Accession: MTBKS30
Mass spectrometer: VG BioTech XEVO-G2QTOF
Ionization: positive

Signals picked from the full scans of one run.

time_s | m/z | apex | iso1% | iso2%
6 | 97.967 | 6.2e1 | - | -
10 | 141.959 | 4.1e1 | - | -
22 | 141.958 | 5.5e1 | - | -
31 | 97.970 | 5.9e1 | - | -
87 | 84.045 | 9.1e1 | - | -
91 | 146.083 | 9.7e1 | - | -
94 | 142.089 | 6.0e1 | - | -
105 | 152.070 | 1.1e2 | - | -
109 | 91.055 | 1.5e2 | - | -
109 | 103.052 | 1.2e2 | - | -
109 | 93.070 | 1.1e2 | - | -
110 | 121.064 | 2.7e3 | - | -
110 | 77.040 | 4.0e1 | - | -
162 | 145.029 | 2.9e2 | - | -
168 | 188.070 | 7.9e2 | - | -
169 | 143.071 | 5.7e1 | - | -
169 | 146.059 | 4.0e2 | - | -
169 | 147.066 | 3.9e1 | - | -
183 | 287.056 | 1.9e3 | - | -
186 | 145.028 | 1.3e2 | - | -
229 | 85.027 | 4.2e1 | - | -
235 | 303.050 | 3.0e3 | 17 | -
235 | 137.020 | 1.4e2 | - | -
237 | 121.026 | 9.2e1 | - | -
237 | 201.049 | 8.6e1 | - | -
237 | 173.055 | 2.9e1 | - | -
252 | 287.055 | 2.7e3 | 20 | -
252 | 153.016 | 2.8e2 | - | -
274 | 607.277 | 3.0e3 | - | -
274 | 169.085 | 1.3e3 | - | -
276 | 422.195 | 3.6e2 | - | -
276 | 125.056 | 9.7e1 | - | -
276 | 197.091 | 5.3e1 | - | -
276 | 273.131 | 3.9e1 | - | -
277 | 209.098 | 1.6e2 | - | -
277 | 149.093 | 1.1e2 | - | -
277 | 125.062 | 9.2e1 | - | -
277 | 122.025 | 8.3e1 | - | -
277 | 175.116 | 6.2e1 | - | -
277 | 109.065 | 5.5e1 | - | -
277 | 126.098 | 3.8e1 | - | -
277 | 590.280 | 9.7e3 | 38 | -
277 | 404.188 | 9.6e2 | - | -
277 | 283.169 | 8.8e2 | - | -
277 | 171.081 | 6.4e2 | - | -
277 | 261.124 | 2.0e2 | - | -
277 | 211.116 | 1.2e2 | - | -
277 | 416.236 | 1.1e2 | - | -
277 | 315.140 | 3.4e1 | - | -
278 | 572.268 | 1.1e3 | - | -
278 | 574.277 | 2.4e2 | - | -
278 | 263.151 | 1.3e2 | - | -
278 | 172.087 | 1.0e2 | - | -
279 | 433.241 | 9.1e1 | - | -
284 | 107.083 | 7.1e1 | - | -
287 | 191.144 | 3.9e2 | - | -
293 | 135.116 | 6.6e2 | - | -
293 | 109.100 | 5.4e2 | - | -
293 | 119.085 | 4.0e2 | - | -
293 | 193.158 | 3.8e2 | - | -
293 | 95.086 | 1.6e2 | - | -
293 | 105.069 | 7.6e1 | - | -
294 | 175.148 | 3.8e2 | - | -
294 | 151.111 | 9.3e1 | - | -
294 | 123.082 | 8.9e1 | - | -
299 | 157.103 | 1.2e2 | - | -
300 | 420.183 | 4.9e2 | 14 | -
306 | 737.292 | 9.8e1 | - | -
314 | 422.202 | 1.6e3 | - | -
315 | 122.026 | 8.0e2 | - | -
321 | 123.080 | 2.8e2 | - | -
323 | 583.224 | 9.0e2 | - | -
323 | 450.252 | 7.3e1 | - | -
324 | 169.085 | 1.5e3 | 15 | -
324 | 485.253 | 5.0e2 | - | -
324 | 467.233 | 1.7e2 | - | -
325 | 449.227 | 2.5e2 | - | -
325 | 153.097 | 9.1e1 | - | -
325 | 107.084 | 4.1e1 | - | -
326 | 125.100 | 7.6e1 | - | -
326 | 151.077 | 7.1e1 | - | -
326 | 565.202 | 6.5e1 | - | -
326 | 504.246 | 4.7e1 | - | -
331 | 503.259 | 2.4e2 | 21 | -
331 | 529.178 | 4.6e1 | - | -
332 | 583.213 | 4.6e2 | - | -
332 | 209.131 | 5.6e1 | - | -
333 | 125.058 | 8.1e1 | - | -
335 | 585.225 | 8.9e1 | - | -
335 | 449.248 | 5.5e1 | - | -
343 | 405.278 | 1.0e2 | - | -
343 | 157.100 | 3.0e2 | - | -
343 | 131.085 | 2.0e2 | - | -
343 | 159.117 | 1.5e2 | - | -
343 | 171.116 | 4.6e1 | - | -
344 | 423.289 | 1.2e3 | - | -
344 | 424.283 | 2.4e2 | - | -
344 | 183.119 | 1.2e2 | - | -
344 | 145.101 | 7.7e1 | - | -
344 | 207.117 | 2.9e1 | - | -
345 | 251.177 | 1.4e2 | - | -
345 | 155.084 | 1.1e2 | - | -
346 | 251.187 | 4.0e1 | - | -
402 | 423.284 | 3.0e2 | - | -
404 | 423.295 | 2.1e2 | - | -
404 | 405.276 | 5.4e1 | - | -
407 | 467.246 | 1.0e2 | - | -
408 | 207.115 | 2.4e1 | - | -
413 | 469.259 | 2.2e3 | - | -
413 | 283.172 | 1.3e3 | - | -
413 | 266.157 | 1.8e2 | - | -
414 | 123.081 | 1.7e2 | - | -
415 | 171.083 | 2.6e2 | - | -
429 | 169.086 | 1.2e2 | - | -
511 | 86.097 | 2.4e1 | - | -
512 | 184.072 | 2.1e2 | - | -
668 | 609.272 | 3.6e3 | - | -
669 | 503.261 | 2.0e1 | - | -
708 | 149.929 | 1.7e2 | - | -
724 | 106.907 | 3.8e1 | - | -
731 | 149.932 | 2.2e2 | - | -
737 | 108.904 | 7.3e1 | - | -
740 | 147.930 | 1.4e2 | - | -
740 | 106.904 | 5.5e1 | - | -
755 | 149.932 | 2.4e2 | - | -
803 | 141.958 | 5.7e1 | - | -
804 | 97.967 | 1.7e2 | - | -
812 | 97.971 | 7.7e1 | - | -
812 | 141.957 | 1.4e2 | - | -
823 | 141.960 | 7.4e1 | - | -
827 | 141.957 | 1.1e2 | - | -
833 | 97.969 | 1.5e2 | - | -
834 | 141.961 | 4.0e1 | - | -
840 | 97.966 | 1.7e2 | - | -
842 | 97.970 | 9.2e1 | - | -
845 | 97.966 | 1.6e2 | - | -
848 | 141.955 | 4.6e1 | - | -
851 | 97.967 | 7.9e1 | - | -
853 | 141.959 | 6.0e1 | - | -
859 | 141.955 | 3.2e1 | - | -
861 | 141.959 | 8.5e1 | - | -
867 | 141.961 | 1.1e2 | - | -
873 | 141.955 | 7.8e1 | - | -
880 | 141.959 | 9.0e1 | - | -
886 | 97.969 | 1.1e2 | - | -
889 | 141.963 | 4.9e1 | - | -
889 | 141.957 | 6.6e1 | - | -
